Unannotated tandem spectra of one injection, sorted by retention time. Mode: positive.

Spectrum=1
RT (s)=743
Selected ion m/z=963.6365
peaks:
960.655: 100;
961.160: 59;
960.164: 52;
963.637: 43;
961.663: 42;
558.427: 28;
513.391: 22;
293.141: 20;
959.691: 19;
557.420: 15;
249.100: 15;
443.309: 14;
514.400: 13;
961.773: 13;
444.790: 13;
149.093: 12;
238.116: 11;
282.152: 11;
466.322: 11;
390.956: 10;
301.252: 10;
552.389: 10;
274.112: 10;
379.198: 10;
488.321: 9;
514.459: 9;
612.783: 9;
282.202: 9
END

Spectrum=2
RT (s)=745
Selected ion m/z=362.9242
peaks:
105.029: 100;
163.071: 14;
106.031: 8;
164.077: 6;
90.974: 5;
148.085: 4;
243.104: 4;
156.990: 4;
280.172: 4;
165.088: 4;
278.144: 3;
361.259: 3;
361.221: 3;
104.998: 3
END

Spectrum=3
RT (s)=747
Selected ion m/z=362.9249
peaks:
105.029: 100;
163.071: 48;
90.972: 10;
158.962: 9;
225.213: 8;
164.079: 7;
237.934: 5;
105.063: 5;
115.048: 4
END

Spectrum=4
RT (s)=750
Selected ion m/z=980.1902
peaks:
980.195: 100;
513.391: 67;
557.411: 25;
514.396: 17;
485.847: 12;
177.103: 10;
558.428: 10;
510.840: 8;
418.734: 7;
517.360: 7;
249.112: 7;
443.247: 6;
444.288: 6;
595.913: 6;
684.469: 6;
159.097: 6;
692.963: 6;
645.477: 6;
466.820: 6;
331.187: 5;
489.797: 5;
706.985: 5;
87.046: 5;
149.093: 5;
691.519: 5;
486.822: 5;
494.306: 5;
530.870: 5
END

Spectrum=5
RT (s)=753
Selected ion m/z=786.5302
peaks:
124.083: 100;
445.231: 31;
226.951: 25;
184.068: 20;
317.222: 13;
227.945: 10;
674.508: 10;
588.828: 10;
124.127: 10;
167.102: 9;
446.230: 9;
365.125: 9;
689.008: 9;
438.350: 9;
430.937: 8;
721.408: 8;
784.699: 8;
331.221: 8;
371.160: 8;
125.079: 8;
200.952: 8;
267.215: 8;
782.655: 8;
324.952: 8;
699.805: 8;
158.961: 7;
175.097: 7;
720.648: 7
END

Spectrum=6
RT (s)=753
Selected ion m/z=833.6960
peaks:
833.701: 100;
831.680: 48;
549.428: 40;
547.412: 24;
550.422: 19;
226.958: 13;
216.917: 12;
829.664: 11;
438.278: 11;
117.089: 11;
272.256: 10;
553.347: 10;
176.125: 9;
109.047: 9;
175.123: 9;
447.299: 8;
378.287: 8;
356.963: 8;
189.158: 7;
159.086: 7;
685.433: 7;
429.365: 7;
354.349: 7;
737.486: 7;
440.318: 7;
707.634: 7;
409.752: 6;
479.342: 6
END

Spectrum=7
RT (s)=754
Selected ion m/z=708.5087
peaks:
365.133: 100;
607.386: 25;
366.138: 24;
551.326: 19;
663.456: 18;
495.266: 12;
664.454: 11;
608.392: 9;
552.328: 7;
337.100: 4;
367.149: 3;
496.266: 3;
553.342: 2;
665.442: 2;
365.186: 2;
389.258: 2;
245.162: 2;
217.079: 2;
395.303: 1;
705.579: 1;
233.012: 1;
234.988: 1;
254.939: 1;
612.400: 1;
447.115: 1;
95.081: 1;
280.269: 1;
365.067: 1
END

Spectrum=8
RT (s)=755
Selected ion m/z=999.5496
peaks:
337.102: 100;
338.106: 16;
685.430: 11;
686.434: 4;
339.108: 3;
513.400: 1;
557.414: 1;
687.451: 1
END

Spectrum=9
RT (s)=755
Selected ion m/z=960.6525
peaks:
960.651: 100;
958.175: 71;
957.678: 63;
513.391: 53;
958.676: 39;
514.402: 17;
557.414: 16;
558.423: 13;
466.310: 10;
249.109: 9;
293.142: 9;
601.438: 8;
645.479: 8;
559.420: 8;
294.940: 8;
165.090: 7;
422.794: 7;
210.111: 6;
226.945: 6;
488.317: 5;
215.141: 5;
374.715: 5;
467.310: 5;
949.184: 5;
355.182: 5;
497.334: 5;
311.146: 5;
427.216: 4
END

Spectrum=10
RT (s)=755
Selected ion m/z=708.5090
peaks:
365.134: 100;
366.135: 29;
551.327: 28;
607.384: 22;
663.453: 19;
495.263: 18;
608.386: 12;
664.454: 11;
552.331: 6;
496.272: 4;
665.449: 3;
158.963: 3;
337.105: 3;
367.126: 2;
411.367: 2;
365.205: 2;
607.448: 2;
384.144: 2;
607.492: 2;
553.333: 2;
609.393: 2;
147.011: 2;
439.206: 2;
226.946: 2;
606.431: 2;
686.467: 2;
298.968: 2;
270.995: 2
END

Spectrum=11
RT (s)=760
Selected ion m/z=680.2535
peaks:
365.134: 100;
337.104: 49;
366.137: 23;
551.327: 12;
338.106: 11;
495.264: 7;
607.392: 7;
663.451: 5;
608.395: 4;
367.140: 3;
552.328: 3;
664.455: 2;
339.107: 2;
496.270: 2;
553.324: 1
END

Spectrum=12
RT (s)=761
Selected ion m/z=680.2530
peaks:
365.133: 100;
337.102: 48;
366.136: 20;
338.104: 9;
495.260: 6;
607.389: 5;
551.331: 5;
663.450: 5;
367.138: 4;
226.946: 2;
552.332: 2;
608.389: 2;
339.105: 2;
664.463: 1;
496.268: 1
END

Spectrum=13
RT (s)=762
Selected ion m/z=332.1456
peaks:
105.028: 100;
149.056: 78;
150.060: 10;
77.028: 4;
129.027: 3;
106.031: 3;
122.054: 3;
107.030: 3;
114.055: 3;
169.964: 3;
330.202: 2
END

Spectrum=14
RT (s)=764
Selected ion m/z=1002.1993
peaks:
337.102: 100;
338.106: 16;
1002.211: 12;
339.105: 8;
685.443: 8;
226.945: 7;
686.432: 7;
339.698: 5;
558.443: 5;
389.276: 5;
513.396: 5;
345.264: 4;
430.891: 4;
998.795: 4;
463.866: 4;
355.168: 3;
997.699: 3;
180.141: 3;
468.809: 3;
407.186: 3;
195.136: 3;
293.138: 3;
337.050: 3;
932.840: 3;
340.185: 3;
533.163: 3;
599.427: 3;
705.621: 3
END

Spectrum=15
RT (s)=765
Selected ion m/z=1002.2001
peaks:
337.102: 100;
338.101: 19;
1002.199: 15;
685.436: 14;
686.438: 8;
227.956: 6;
517.872: 6;
996.162: 6;
200.107: 6;
117.109: 6;
337.173: 5;
439.402: 5;
682.913: 5;
446.044: 5;
999.870: 5;
311.292: 5;
351.686: 5;
506.243: 5;
190.012: 5;
307.154: 5;
513.395: 4;
226.947: 4;
479.383: 4;
430.904: 4;
218.921: 4;
466.313: 4;
664.308: 4;
277.212: 4
END

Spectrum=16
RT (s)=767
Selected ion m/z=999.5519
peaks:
337.101: 100;
513.385: 18;
557.423: 17;
686.444: 12;
685.439: 11;
963.630: 11;
339.112: 9;
507.861: 8;
963.130: 8;
165.099: 7;
338.133: 6;
529.867: 6;
144.070: 6;
558.420: 6;
467.304: 6;
338.102: 6;
113.057: 5;
177.107: 5;
706.657: 5;
714.968: 5;
486.332: 5;
178.111: 5;
689.499: 5;
724.952: 5;
420.890: 5;
964.124: 5;
159.012: 5;
912.695: 4
END

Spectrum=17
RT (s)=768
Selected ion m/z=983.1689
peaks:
980.189: 100;
983.170: 84;
980.684: 59;
979.678: 59;
513.393: 50;
558.420: 29;
981.194: 26;
514.398: 19;
557.420: 19;
293.137: 14;
466.807: 13;
127.148: 10;
486.340: 10;
369.228: 9;
601.445: 8;
256.161: 8;
226.948: 8;
319.164: 7;
445.288: 7;
529.901: 7;
161.113: 6;
310.137: 6;
980.609: 6;
498.896: 6;
488.328: 6;
332.148: 6;
485.776: 6;
621.460: 6
END

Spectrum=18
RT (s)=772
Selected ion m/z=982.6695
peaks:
980.186: 100;
982.668: 100;
979.687: 89;
513.392: 54;
980.693: 49;
557.415: 46;
514.396: 18;
559.425: 16;
619.465: 10;
163.106: 9;
286.686: 9;
413.381: 8;
366.180: 7;
362.920: 7;
508.343: 7;
216.089: 7;
266.170: 7;
356.683: 7;
434.301: 6;
265.158: 6;
244.145: 6;
708.444: 6;
529.877: 6;
981.077: 6;
363.927: 5;
412.810: 5;
232.124: 5;
411.791: 5
END

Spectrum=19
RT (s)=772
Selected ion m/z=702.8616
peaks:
365.136: 100;
226.950: 56;
163.069: 15;
158.961: 10;
294.934: 8;
213.135: 7;
388.950: 7;
346.243: 6;
90.973: 6;
223.062: 6;
414.983: 6;
573.158: 5;
249.246: 5;
362.915: 5;
135.097: 5;
365.214: 5;
175.133: 5;
210.882: 5;
339.264: 5;
271.052: 5;
243.227: 5;
422.310: 5;
294.280: 5;
398.992: 4;
216.924: 4;
326.910: 4;
227.190: 4;
374.068: 4
END

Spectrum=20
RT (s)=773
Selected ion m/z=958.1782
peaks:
958.178: 100;
513.392: 54;
557.414: 27;
558.424: 20;
514.397: 20;
485.841: 8;
163.106: 7;
249.106: 7;
367.261: 6;
466.309: 6;
466.813: 6;
733.472: 6;
955.697: 6;
464.836: 6;
293.136: 6;
601.446: 5;
423.207: 5;
463.832: 5;
771.425: 5;
294.138: 5;
333.155: 5;
510.337: 5;
486.343: 5;
530.371: 5;
326.214: 4;
651.845: 4;
251.195: 4;
552.536: 4
END

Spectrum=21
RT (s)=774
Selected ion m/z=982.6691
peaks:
982.672: 100;
980.183: 97;
980.699: 80;
979.692: 70;
513.394: 29;
514.397: 16;
557.418: 15;
294.149: 11;
508.354: 10;
488.304: 8;
362.939: 8;
485.839: 8;
348.688: 8;
709.572: 7;
978.771: 7;
495.373: 7;
638.996: 7;
467.323: 6;
662.439: 6;
355.068: 6;
117.088: 6;
210.114: 6;
558.417: 6;
913.727: 6;
283.176: 6;
433.220: 6;
764.887: 5;
339.692: 5
END

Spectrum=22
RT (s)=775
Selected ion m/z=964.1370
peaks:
960.655: 100;
962.629: 93;
961.158: 67;
960.154: 61;
513.393: 56;
961.662: 37;
964.133: 27;
557.420: 21;
286.902: 14;
514.389: 12;
444.810: 11;
250.111: 11;
293.134: 11;
559.434: 11;
150.099: 11;
413.375: 9;
962.151: 9;
249.105: 9;
235.097: 8;
175.091: 8;
354.671: 7;
243.114: 7;
960.272: 7;
339.139: 7;
640.629: 7;
189.072: 6;
377.193: 6;
149.086: 6
END

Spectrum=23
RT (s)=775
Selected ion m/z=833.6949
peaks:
833.702: 100;
549.423: 39;
831.667: 23;
218.915: 17;
547.408: 16;
226.954: 13;
337.111: 12;
550.407: 11;
139.111: 10;
488.310: 10;
690.461: 10;
739.512: 10;
430.908: 9;
362.920: 9;
831.755: 8;
145.103: 8;
429.339: 8;
453.838: 8;
330.930: 8;
550.376: 8;
149.088: 8;
617.384: 8;
672.519: 7;
249.173: 7;
789.533: 7;
389.240: 7;
147.115: 7;
157.117: 7
END

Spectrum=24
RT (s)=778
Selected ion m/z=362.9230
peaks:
105.029: 100;
163.070: 24;
164.073: 23;
106.030: 13;
226.944: 9;
90.972: 6;
302.123: 5
END

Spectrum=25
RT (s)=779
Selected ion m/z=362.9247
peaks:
105.028: 100;
163.071: 19;
106.032: 18;
90.973: 8;
91.047: 4;
158.962: 3;
164.074: 3;
303.192: 3;
107.034: 3;
243.098: 3
END

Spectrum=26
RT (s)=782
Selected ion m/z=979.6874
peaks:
979.682: 100;
513.395: 80;
557.428: 28;
514.419: 23;
294.938: 19;
507.849: 17;
975.742: 16;
485.844: 15;
229.147: 15;
558.421: 14;
430.904: 14;
464.729: 14;
113.056: 13;
375.713: 12;
559.419: 12;
709.835: 12;
977.701: 12;
552.379: 11;
215.082: 11;
311.225: 11;
486.351: 11;
215.262: 11;
83.078: 10;
165.087: 10;
293.148: 10;
352.196: 10;
466.806: 10;
371.108: 10
END

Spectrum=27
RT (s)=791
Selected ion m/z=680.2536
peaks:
365.133: 100;
337.102: 42;
366.136: 19;
338.105: 7;
367.144: 3;
339.105: 2
END

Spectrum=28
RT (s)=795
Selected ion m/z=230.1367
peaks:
124.085: 100;
107.057: 54;
189.110: 44;
230.139: 38;
149.077: 35;
148.082: 25;
171.080: 18;
140.054: 17;
172.081: 15;
173.072: 14;
125.085: 14;
162.098: 13;
160.092: 13;
213.115: 11;
106.046: 11;
145.072: 10;
109.069: 9;
214.095: 8;
83.053: 8;
147.085: 8;
144.073: 8;
117.053: 8;
186.061: 8;
82.870: 7;
185.095: 7;
104.046: 7;
108.063: 7;
149.057: 7
END

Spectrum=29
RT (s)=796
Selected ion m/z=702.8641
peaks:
226.948: 100;
365.134: 31;
362.925: 29;
158.960: 15;
294.936: 7;
430.911: 6;
505.854: 3;
436.872: 3;
668.832: 3;
379.225: 3;
226.763: 2;
284.147: 2;
184.068: 2;
245.995: 2;
367.132: 2;
182.986: 2;
441.104: 2;
227.954: 2;
228.958: 2;
279.248: 2;
420.891: 2;
566.905: 2;
661.189: 2;
575.136: 2;
300.956: 2;
431.917: 2;
286.987: 2;
478.843: 2
END

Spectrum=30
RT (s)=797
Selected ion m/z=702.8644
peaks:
226.948: 100;
365.135: 35;
362.924: 19;
158.959: 14;
430.914: 7;
294.934: 6;
90.973: 4;
227.954: 4;
244.956: 3;
309.273: 3;
691.371: 3;
428.830: 3;
561.874: 2;
567.891: 2;
624.853: 2;
300.905: 2;
389.180: 2;
444.800: 2;
262.244: 2;
368.845: 2;
226.061: 2;
362.855: 2;
434.966: 2;
525.285: 2;
460.109: 2
END

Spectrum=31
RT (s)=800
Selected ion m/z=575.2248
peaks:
365.131: 100;
337.105: 77;
261.110: 36;
338.104: 16;
233.076: 15;
366.151: 10;
262.108: 10;
290.930: 8;
89.086: 6;
208.914: 6;
265.132: 6;
344.797: 6;
264.982: 6;
294.878: 6;
371.146: 5;
365.090: 5;
221.139: 5;
261.149: 4;
336.149: 4;
476.023: 4;
278.890: 4;
294.056: 4;
332.930: 4;
520.777: 4;
233.108: 4;
390.788: 4
END

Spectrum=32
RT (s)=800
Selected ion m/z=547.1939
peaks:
337.101: 100;
338.106: 14;
233.073: 10;
339.106: 3;
235.121: 2;
133.082: 2;
189.004: 2;
261.111: 2;
545.345: 2;
131.081: 2;
158.961: 2;
538.815: 2;
363.139: 2;
266.949: 2;
352.784: 2;
128.951: 2;
481.755: 2;
433.195: 1;
491.748: 1;
307.950: 1;
309.015: 1
END

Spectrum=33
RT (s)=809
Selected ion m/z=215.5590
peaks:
197.009: 100;
105.031: 62;
178.996: 43;
160.988: 36;
106.032: 30;
174.112: 27;
128.016: 26;
202.009: 26;
172.083: 25;
183.100: 25;
162.989: 24;
185.079: 24;
212.983: 22;
149.057: 22;
123.080: 21;
152.981: 21;
198.013: 21;
176.899: 19;
198.937: 19;
136.915: 18;
149.090: 18;
208.965: 16;
156.972: 16
END

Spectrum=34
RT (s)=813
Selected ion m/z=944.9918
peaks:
944.986: 100;
337.105: 51;
471.019: 19;
811.692: 19;
826.594: 18;
283.184: 18;
806.551: 17;
926.927: 17;
405.015: 17;
404.930: 15;
323.917: 14;
592.853: 13;
289.967: 12;
827.926: 12;
877.583: 12;
901.559: 12;
678.742: 12
END

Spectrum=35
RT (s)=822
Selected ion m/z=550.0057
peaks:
337.104: 100;
338.107: 37;
115.955: 15;
526.982: 13;
283.026: 11;
133.966: 9;
415.050: 9;
413.778: 8;
508.988: 8;
470.986: 7;
372.764: 6;
528.502: 6;
540.528: 6;
424.507: 6;
480.478: 6;
527.994: 6;
385.864: 6;
114.084: 6;
454.698: 5;
451.482: 5;
460.352: 5;
516.229: 5;
166.026: 5;
399.936: 5;
528.113: 5;
481.980: 5;
528.997: 5;
399.072: 5
END

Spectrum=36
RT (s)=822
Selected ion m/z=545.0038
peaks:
337.102: 100;
338.107: 32;
233.076: 24;
399.072: 15;
417.088: 12;
389.090: 7;
395.970: 7;
342.344: 7;
371.077: 7;
508.127: 5;
302.817: 5;
379.773: 5;
400.064: 5;
501.124: 5;
285.070: 5;
418.094: 5;
430.948: 4;
515.438: 4;
497.913: 4;
286.848: 4;
359.028: 4;
325.131: 4;
113.976: 4;
539.331: 4;
503.144: 4;
337.183: 3;
423.930: 3;
267.050: 3
END

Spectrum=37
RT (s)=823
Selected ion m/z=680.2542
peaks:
365.134: 100;
337.103: 56;
366.136: 28;
338.107: 15;
367.144: 3;
365.216: 1;
553.630: 1;
339.105: 1;
339.203: 1;
364.974: 1;
145.096: 1;
336.119: 1;
337.177: 1;
584.989: 1;
243.101: 1;
521.698: 1;
436.048: 1
END

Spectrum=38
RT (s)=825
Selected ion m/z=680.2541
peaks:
365.134: 100;
337.100: 52;
366.137: 27;
338.107: 7;
367.138: 4;
368.144: 3;
243.097: 2;
163.072: 1;
618.960: 1;
568.272: 1;
338.179: 1;
97.059: 1
END

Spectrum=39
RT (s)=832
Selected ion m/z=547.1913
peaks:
337.102: 100;
338.104: 20;
233.076: 12;
337.157: 8;
326.375: 7;
399.032: 6;
315.998: 6;
151.954: 6;
239.000: 6;
444.828: 6;
113.969: 5;
151.973: 5;
261.099: 5;
166.936: 5;
524.381: 5;
268.049: 5;
371.943: 5;
454.091: 5;
215.023: 5;
355.115: 5;
336.941: 4;
444.171: 4;
521.764: 4;
105.027: 4;
339.105: 4;
374.806: 4;
283.017: 4;
234.077: 4
END

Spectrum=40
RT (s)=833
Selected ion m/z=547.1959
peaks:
337.103: 100;
338.109: 16;
233.076: 9;
277.052: 8;
272.977: 6;
105.027: 5;
115.952: 5;
214.921: 5;
319.936: 4;
196.979: 4;
453.701: 4;
401.063: 4;
427.777: 4;
413.309: 4;
113.960: 4;
338.074: 3;
239.003: 3;
446.213: 3;
414.772: 3;
438.787: 3;
454.932: 3;
284.026: 3;
356.100: 3;
164.919: 3;
215.051: 3;
504.949: 3;
149.050: 3;
156.894: 3
END

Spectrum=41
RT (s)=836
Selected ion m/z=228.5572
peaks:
105.029: 100;
131.969: 20;
149.058: 18;
197.006: 10;
226.962: 9;
84.957: 9;
135.046: 8;
194.937: 7;
133.061: 7;
113.958: 6;
225.054: 5;
212.981: 5;
199.026: 5;
159.049: 5;
176.878: 5;
170.961: 4;
178.989: 4;
212.938: 4
END

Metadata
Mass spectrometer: maXis
Study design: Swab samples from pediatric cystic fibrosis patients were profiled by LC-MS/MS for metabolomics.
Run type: blank
Method: maXis LC-MS/MS
Data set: Pediatric CF samples
